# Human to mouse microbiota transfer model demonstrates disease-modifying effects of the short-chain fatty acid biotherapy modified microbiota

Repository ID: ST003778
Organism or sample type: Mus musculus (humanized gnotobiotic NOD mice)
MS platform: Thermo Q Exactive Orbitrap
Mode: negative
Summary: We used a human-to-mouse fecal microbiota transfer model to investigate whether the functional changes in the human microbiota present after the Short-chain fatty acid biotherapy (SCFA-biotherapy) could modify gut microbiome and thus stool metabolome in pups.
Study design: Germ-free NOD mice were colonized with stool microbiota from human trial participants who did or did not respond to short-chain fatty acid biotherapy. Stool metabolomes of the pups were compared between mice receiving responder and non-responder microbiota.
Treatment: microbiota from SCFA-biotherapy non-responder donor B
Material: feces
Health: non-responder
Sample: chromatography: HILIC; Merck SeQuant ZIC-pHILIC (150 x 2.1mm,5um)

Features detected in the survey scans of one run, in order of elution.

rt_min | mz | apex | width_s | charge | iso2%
8.66 | 386.1454 | 5.9e5 | 55 | - | -
8.66 | 162.0771 | 4.4e5 | 11 | - | -
8.66 | 249.0612 | 4.3e5 | 22 | - | -
8.66 | 171.0774 | 3.0e5 | 17 | - | -
8.68 | 218.1030 | 1.7e6 | 53 | - | -
8.68 | 353.1346 | 3.4e5 | 14 | - | -
8.68 | 323.1610 | 3.3e5 | 14 | - | -
8.70 | 191.0017 | 2.3e6 | 13 | - | -
8.70 | 251.0769 | 8.0e5 | 32 | - | -
8.70 | 198.0406 | 7.7e5 | 24 | - | -
8.70 | 288.0952 | 5.3e5 | 15 | - | -
8.70 | 335.1372 | 5.0e5 | 20 | - | -
8.70 | 226.1081 | 4.1e5 | 29 | - | -
8.70 | 293.0333 | 3.7e5 | 20 | - | -
8.70 | 238.0356 | 3.6e5 | 12 | - | -
8.70 | 221.0565 | 3.4e5 | 9 | - | -
8.71 | 202.1082 | 2.7e6 | 35 | - | -
8.71 | 165.0415 | 2.1e6 | 15 | - | -
8.71 | 246.0980 | 1.5e6 | 34 | - | -
8.71 | 177.0676 | 5.8e5 | 17 | - | -
8.71 | 325.1400 | 4.6e5 | 79 | - | -
8.71 | 204.0591 | 3.4e5 | 14 | - | -
8.71 | 283.0463 | 2.9e5 | 26 | - | -
8.71 | 367.1505 | 2.8e5 | 8 | - | -
8.73 | 272.1136 | 8.4e5 | 24 | - | -
8.73 | 227.0228 | 4.8e5 | 13 | - | -
8.73 | 111.0449 | 4.1e5 | 45 | - | -
8.73 | 157.0868 | 3.9e5 | 43 | - | -
8.73 | 328.1396 | 2.6e5 | 8 | - | -
8.74 | 182.0820 | 1.3e6 | 16 | - | -
8.74 | 298.0909 | 1.0e6 | 22 | - | -
8.74 | 156.0770 | 6.7e5 | 14 | - | -
8.74 | 285.1335 | 4.0e5 | 10 | - | -
8.74 | 215.1286 | 3.5e5 | 10 | - | -
8.74 | 376.1031 | 3.2e5 | 12 | - | -
8.74 | 207.0494 | 2.8e5 | 6 | - | -
8.76 | 177.0225 | 2.5e6 | 18 | - | -
8.76 | 331.1021 | 2.0e6 | 33 | 1 | -
8.76 | 401.1074 | 7.8e5 | 44 | - | -
8.76 | 236.0922 | 4.7e5 | 35 | - | -
